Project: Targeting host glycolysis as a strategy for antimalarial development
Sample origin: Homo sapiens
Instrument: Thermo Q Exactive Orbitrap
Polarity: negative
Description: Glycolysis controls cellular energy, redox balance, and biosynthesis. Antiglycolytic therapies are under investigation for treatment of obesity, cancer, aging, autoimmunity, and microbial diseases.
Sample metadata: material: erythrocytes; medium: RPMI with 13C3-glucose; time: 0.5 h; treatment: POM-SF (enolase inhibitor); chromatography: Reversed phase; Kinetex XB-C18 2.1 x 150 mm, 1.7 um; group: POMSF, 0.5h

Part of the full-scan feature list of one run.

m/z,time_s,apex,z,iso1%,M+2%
386.954,73,1.5e5,-,-,-
442.915,73,1.0e5,-,-,-
258.764,73,8.3e4,-,-,-
92.926,73,2.9e6,-,-,-
374.245,73,1.9e6,1,22,3
221.121,73,1.9e6,1,10,4
94.923,73,1.8e6,-,-,-
420.250,73,1.0e6,1,21,-
434.266,73,9.4e5,1,26,-
410.221,73,7.0e5,1,22,26
612.343,73,4.5e5,1,32,-
173.103,73,3.2e5,-,-,-
353.049,73,3.0e5,-,-,-
464.276,73,2.7e5,-,-,-
207.105,73,2.6e5,-,-,-
368.982,73,2.2e5,-,-,-
275.054,73,2.1e5,-,-,-
112.894,73,2.1e5,-,-,-
299.099,73,1.8e5,-,-,-
136.039,73,1.4e5,-,-,-
300.748,73,1.1e5,-,-,-
242.790,73,1.0e5,-,-,-
211.127,73,9.8e4,-,-,-
444.912,73,9.8e4,-,-,-
166.050,73,9.4e4,-,-,-
168.856,73,9.4e4,-,-,-
182.833,73,8.6e4,-,-,-
316.723,73,8.3e4,-,-,-
207.050,73,8.2e4,-,-,-
460.887,73,7.9e4,-,-,-
274.866,73,7.9e4,-,-,-
144.044,73,7.2e4,-,-,-
168.066,73,6.7e4,-,-,-
222.120,73,6.4e4,-,-,-
258.892,73,6.4e4,-,-,-
276.863,73,6.2e4,-,-,-
210.060,73,5.5e4,-,-,-
148.979,73,5.5e4,-,-,-
250.860,73,5.4e4,-,-,-
161.993,73,5.0e4,-,-,-
350.796,73,4.7e4,-,-,-
223.028,73,4.7e4,-,-,-
60.016,74,4.8e6,-,-,-
61.016,74,1.3e6,-,-,-
115.919,74,5.6e5,-,-,-
131.081,74,5.4e5,-,-,-
164.070,74,3.3e5,-,-,-
96.921,74,3.0e5,-,-,-
146.982,74,1.5e5,-,-,-
302.746,74,7.1e4,-,-,-
150.885,74,7.0e4,-,-,-
189.040,74,5.5e4,-,-,-
156.995,74,5.4e4,-,-,-
164.956,74,5.0e4,-,-,-
334.822,74,4.6e4,-,-,-
113.023,75,4.0e5,-,-,-
296.952,75,2.7e5,-,-,-
130.943,75,2.1e5,-,-,-
145.097,75,1.9e5,-,-,-
314.924,75,1.6e5,-,-,-
154.927,75,1.2e5,-,-,-
396.926,75,1.0e5,-,-,-
170.901,75,1.0e5,-,-,-
372.882,75,9.7e4,-,-,-
298.950,75,9.6e4,-,-,-
354.911,75,8.0e4,-,-,-
346.840,75,6.6e4,-,-,-
116.919,75,6.5e4,-,-,-
470.859,75,5.9e4,-,-,-
404.830,75,5.5e4,-,-,-
452.888,75,5.5e4,-,-,-
211.929,75,5.3e4,-,-,-
129.004,75,5.1e4,-,-,-
566.839,75,5.0e4,-,-,-
462.917,75,4.8e4,-,-,-
216.907,75,4.7e4,-,-,-
276.991,75,4.4e4,-,-,-
172.898,75,3.6e4,-,-,-
550.865,75,3.4e4,-,-,-
312.926,75,3.5e5,-,-,-
306.981,75,2.6e5,-,-,-
394.929,75,2.2e5,-,-,-
144.972,75,2.0e5,-,-,-
213.085,75,9.9e4,-,-,-
156.983,75,6.4e4,-,-,-
380.953,75,4.5e4,-,-,-
180.930,75,4.4e4,-,-,-
259.022,75,4.3e4,-,-,-
412.861,75,4.2e4,-,-,-
378.955,76,1.3e5,-,-,-
476.932,76,7.4e4,-,-,-
420.972,76,6.5e4,-,-,-
390.943,76,6.0e4,-,-,-
480.888,76,4.4e4,-,-,-
73.019,76,4.2e4,-,-,-
568.837,76,4.1e4,-,-,-
199.069,76,3.2e4,-,-,-
141.016,77,1.9e7,1,4,1
223.019,77,8.0e5,1,7,-
320.997,77,6.2e5,-,-,-
492.907,77,1.1e5,-,-,-
508.880,77,8.2e4,-,-,-
590.884,77,6.7e4,-,-,-
494.903,77,5.7e4,-,-,-
614.928,77,4.8e4,-,-,-
574.910,77,4.7e4,-,-,-
510.877,77,4.7e4,-,-,-
436.905,77,4.1e4,-,-,-
156.990,77,1.1e7,1,4,8
106.039,77,2.4e5,-,-,-
178.972,77,2.0e5,-,-,-
598.954,77,5.3e4,-,-,-
473.307,77,4.9e4,-,-,-
120.055,77,4.6e4,-,-,-
83.000,77,3.3e4,-,-,-
60.018,78,7.6e4,-,-,-
162.964,79,6.2e4,-,-,-
357.050,79,3.1e4,-,-,-
67.029,79,2.6e4,-,-,-
176.980,80,3.6e5,1,10,42
152.935,80,8.2e4,-,-,-
154.932,80,7.5e4,-,-,-
275.047,80,5.9e4,-,-,-
136.943,80,3.8e4,-,-,-
274.958,80,3.5e4,-,-,-
262.059,80,3.1e4,-,-,-
356.961,80,2.9e4,-,-,-
259.073,81,6.7e4,-,-,-
258.984,81,5.2e4,-,-,-
259.049,81,4.0e4,-,-,-
373.024,81,3.6e4,-,-,-
74.960,81,3.4e4,-,-,-
454.938,81,3.2e4,-,-,-
270.916,81,3.1e4,-,-,-
160.060,81,2.4e4,-,-,-
403.000,83,2.3e5,-,-,-
160.988,83,1.4e5,-,-,-
141.010,83,1.1e5,-,-,-
338.968,83,1.1e5,-,-,-
502.935,83,8.6e4,-,-,-
156.983,83,6.6e4,-,-,-
486.961,83,6.1e4,-,-,-
252.103,83,2.2e4,-,-,-
238.993,84,8.6e5,1,7,7
336.971,84,7.2e5,-,-,-
418.974,84,4.6e5,-,-,-
434.948,84,4.4e5,1,11,20
352.945,84,3.5e5,-,-,-
516.951,84,2.2e5,-,-,-
381.005,84,1.8e5,1,24,23
450.922,84,1.5e5,-,-,-
500.977,84,1.5e5,-,-,-
294.960,84,1.5e5,-,-,-
532.925,84,1.4e5,-,-,-
478.982,84,1.4e5,1,21,-
392.937,84,1.3e5,-,-,-
376.963,84,1.3e5,-,-,-
278.986,84,1.0e5,-,-,-
365.031,84,9.9e4,-,-,-
176.962,84,9.1e4,-,-,-
614.928,84,9.0e4,-,-,-
598.953,84,8.9e4,-,-,-
463.009,84,8.5e4,-,-,-
474.940,84,8.3e4,-,-,-
354.943,84,8.3e4,-,-,-
141.011,84,8.2e4,-,-,-
387.026,84,8.0e4,-,-,-
310.934,84,7.6e4,-,-,-
314.905,84,7.4e4,-,-,-
230.046,84,6.9e4,-,-,-
494.957,84,6.8e4,-,-,-
360.989,84,6.6e4,-,-,-
490.914,84,6.2e4,-,-,-
485.003,84,6.1e4,-,-,-
229.059,84,5.9e4,-,-,-
322.000,84,5.9e4,-,-,-
464.967,84,5.7e4,-,-,-
518.908,84,5.6e4,-,-,-
362.948,84,5.5e4,-,-,-
366.990,84,5.0e4,-,-,-
458.966,84,4.8e4,-,-,-
255.107,84,4.8e4,-,-,-
436.906,84,4.7e4,-,-,-
378.922,84,4.6e4,-,-,-
396.909,84,4.6e4,-,-,-
560.986,84,4.5e4,-,-,-
322.995,84,4.5e4,-,-,-
408.912,84,4.4e4,-,-,-
280.945,84,4.2e4,-,-,-
576.959,84,4.0e4,-,-,-
600.913,84,3.9e4,-,-,-
448.993,84,3.8e4,-,-,-
271.081,84,3.5e4,-,-,-
412.883,84,3.3e4,-,-,-
252.039,84,3.2e4,-,-,-
351.016,84,3.0e4,-,-,-
394.234,84,2.9e4,-,-,-
243.075,84,2.8e4,-,-,-
147.029,84,2.2e4,-,-,-
154.061,84,7.8e5,1,7,-
283.028,84,4.6e5,1,17,17
212.090,84,4.5e5,-,-,-
299.002,84,3.7e5,1,18,18
99.005,84,3.7e5,-,-,-
114.979,84,2.3e5,-,-,-
148.042,84,1.7e5,-,-,-
194.946,84,1.4e5,-,-,-
396.979,84,1.4e5,1,21,33
158.969,84,1.4e5,-,-,-
196.982,84,1.2e5,-,-,-
269.013,84,1.0e5,-,-,-
181.008,84,9.6e4,-,-,-
236.065,84,7.3e4,-,-,-
278.929,84,6.8e4,-,-,-
246.020,84,5.1e4,-,-,-
146.972,84,4.8e4,-,-,-
142.995,84,4.7e4,-,-,-
128.995,84,4.4e4,-,-,-
262.955,84,4.3e4,-,-,-
212.957,84,4.0e4,-,-,-
142.065,84,3.4e4,-,-,-
162.946,84,3.3e4,-,-,-
201.014,84,3.3e4,-,-,-
230.062,84,2.9e4,-,-,-
332.953,84,2.4e4,-,-,-
78.984,85,1.6e6,-,-,-
180.066,85,5.5e5,-,-,-
228.064,85,3.1e5,-,-,-
135.030,85,1.0e5,-,-,-
284.987,85,7.8e4,-,-,-
278.043,85,5.9e4,-,-,-
161.010,85,4.6e4,-,-,-
262.069,85,4.2e4,-,-,-
382.964,85,4.0e4,-,-,-
454.238,85,3.7e4,-,-,-
338.995,85,3.3e4,-,-,-
100.963,85,3.0e4,-,-,-
232.902,85,2.2e4,-,-,-
203.082,85,1.8e4,-,-,-
130.086,86,4.3e6,1,6,-
130.943,86,1.6e5,-,-,-
276.937,86,4.7e4,-,-,-
84.989,86,3.7e4,-,-,-
113.925,86,3.1e4,-,-,-
100.932,86,2.9e4,-,-,-
373.209,86,2.8e4,-,-,-
236.052,86,2.6e4,-,-,-
186.055,86,2.4e4,-,-,-
370.076,86,2.3e4,-,-,-
266.020,86,1.6e4,-,-,-
115.919,86,6.6e5,-,-,-
272.099,86,1.6e5,-,-,-
85.039,86,9.7e4,-,-,-
116.919,86,7.7e4,-,-,-
132.922,86,5.5e4,-,-,-
256.991,86,3.9e4,-,-,-
177.981,86,2.5e4,-,-,-
192.957,86,2.4e4,-,-,-
134.924,86,1.8e4,-,-,-
136.966,86,1.3e4,-,-,-
201.025,87,6.3e6,1,10,15
187.009,87,1.2e6,1,2,15
159.014,87,5.8e5,1,3,12
343.037,87,1.5e5,1,23,23
172.993,87,1.3e5,1,11,-
188.009,87,1.3e5,1,18,-
236.992,87,1.2e5,-,-,-
301.026,87,7.6e4,1,30,44
160.014,87,7.1e4,-,-,-
238.981,87,6.6e4,-,-,-
157.034,87,5.0e4,-,-,-
241.018,87,4.4e4,-,-,-
329.021,87,4.3e4,1,31,32
258.083,87,4.2e4,-,-,-
134.969,87,3.5e4,-,-,-
287.011,87,2.9e4,-,-,-
260.963,87,2.7e4,-,-,-
441.014,87,2.2e4,-,-,-
281.091,87,1.6e4,-,-,-
227.002,87,1.5e4,-,-,-
425.040,87,1.5e4,-,-,-
320.972,87,1.4e4,-,-,-
164.943,87,1.3e4,-,-,-
220.970,87,1.3e4,-,-,-
179.960,87,1.2e4,-,-,-
94.979,88,7.6e5,-,-,-
160.934,88,1.1e5,-,-,-
144.998,88,9.4e4,-,-,-
303.112,88,1.9e4,-,-,-
146.996,88,1.3e4,-,-,-
163.007,88,9.8e3,-,-,-
222.976,89,2.7e4,-,-,-
150.888,89,2.1e4,-,-,-
116.958,89,2.0e4,-,-,-
378.984,89,1.1e4,-,-,-
174.946,89,1.0e4,-,-,-
78.984,89,2.1e6,1,1,6
60.016,89,2.0e6,-,-,-
178.959,89,1.1e5,-,-,-
117.003,89,8.3e4,-,-,-
201.033,89,2.7e4,-,-,-
259.016,89,1.5e4,-,-,-
161.934,89,1.4e4,-,-,-
188.004,89,9.5e3,-,-,-
206.981,90,4.1e4,-,-,-
105.018,90,3.9e4,-,-,-
359.015,90,3.2e4,-,-,-
377.985,90,2.1e4,-,-,-
376.987,90,2.0e4,-,-,-
237.992,90,1.8e4,-,-,-
303.000,90,1.4e4,-,-,-
194.981,90,1.3e4,-,-,-
198.944,90,1.3e4,-,-,-
74.992,90,1.3e4,-,-,-
176.970,90,1.2e4,-,-,-
144.922,90,1.1e4,-,-,-
63.961,91,9.0e5,-,-,-
158.938,91,2.3e5,-,-,-
220.997,91,1.5e5,1,13,16
96.975,91,1.1e5,-,-,-
65.957,91,5.1e4,-,-,-
174.001,91,3.5e4,-,-,-
180.960,91,3.5e4,-,-,-
240.969,91,3.2e4,-,-,-
95.979,91,3.2e4,-,-,-
95.983,91,2.7e4,-,-,-
210.900,91,2.5e4,-,-,-
79.984,91,2.5e4,-,-,-
119.975,91,2.3e4,-,-,-
196.934,91,2.3e4,-,-,-
152.001,91,1.7e4,-,-,-
135.970,91,1.6e4,-,-,-
238.989,91,1.6e4,-,-,-
255.945,91,1.4e4,-,-,-
254.809,91,1.4e4,-,-,-
116.924,91,1.1e4,-,-,-
78.984,92,2.8e6,1,1,5
178.910,92,2.6e5,-,-,-
216.853,92,1.9e5,-,-,-
96.959,92,1.5e5,-,-,-
117.995,92,8.2e4,1,13,-
79.956,92,8.1e4,-,-,-
159.938,92,5.6e4,-,-,-
80.964,92,5.3e4,-,-,-
194.905,92,4.3e4,-,-,-
217.853,92,4.0e4,-,-,-
118.925,92,3.8e4,-,-,-
109.990,92,3.5e4,-,-,-
163.887,92,3.4e4,-,-,-
93.971,92,3.3e4,-,-,-
179.910,92,3.1e4,-,-,-
95.951,92,2.9e4,-,-,-
125.961,92,2.6e4,-,-,-
335.975,92,2.3e4,-,-,-
136.006,92,1.8e4,-,-,-
214.859,92,1.8e4,-,-,-
118.977,92,1.8e4,-,-,-
258.940,92,1.6e4,-,-,-
334.977,92,1.5e4,-,-,-
254.948,92,1.4e4,-,-,-
112.953,92,1.4e4,-,-,-
114.948,92,1.4e4,-,-,-
134.951,92,1.3e4,-,-,-
118.931,92,1.2e4,-,-,-
218.852,92,1.1e4,-,-,-
198.918,92,1.1e4,-,-,-
116.931,92,1.5e4,-,-,-
60.987,92,1.4e4,-,-,-
156.998,93,3.0e4,-,-,-
269.248,93,1.2e4,-,-,-
75.007,94,6.3e5,-,-,-
196.061,94,2.3e4,-,-,-
130.086,95,6.6e6,1,7,-
60.016,95,1.8e6,-,-,-
83.023,95,9.9e5,-,-,-
180.066,95,4.9e5,1,9,-
272.099,95,2.0e5,1,16,13
212.090,95,1.3e5,-,-,-
228.064,95,1.1e5,-,-,-
135.030,95,7.2e4,-,-,-
307.047,95,4.0e4,-,-,-
258.083,95,3.9e4,-,-,-
288.076,95,3.4e4,-,-,-
170.079,95,3.0e4,-,-,-
198.074,95,3.0e4,-,-,-
230.088,95,2.6e4,-,-,-
184.985,95,2.5e4,-,-,-
306.049,95,2.3e4,-,-,-
146.081,95,2.1e4,-,-,-
144.065,95,2.0e4,-,-,-
553.663,95,1.6e4,-,-,-
222.120,95,9.6e3,-,-,-
174.933,95,2.3e4,-,-,-
60.016,96,1.7e6,-,-,-
68.013,96,1.3e6,-,-,-
85.003,96,6.5e5,-,-,-
72.991,96,3.5e5,-,-,-
134.895,98,1.7e4,-,-,-
228.204,98,1.2e4,-,-,-
60.016,99,1.5e6,-,-,-
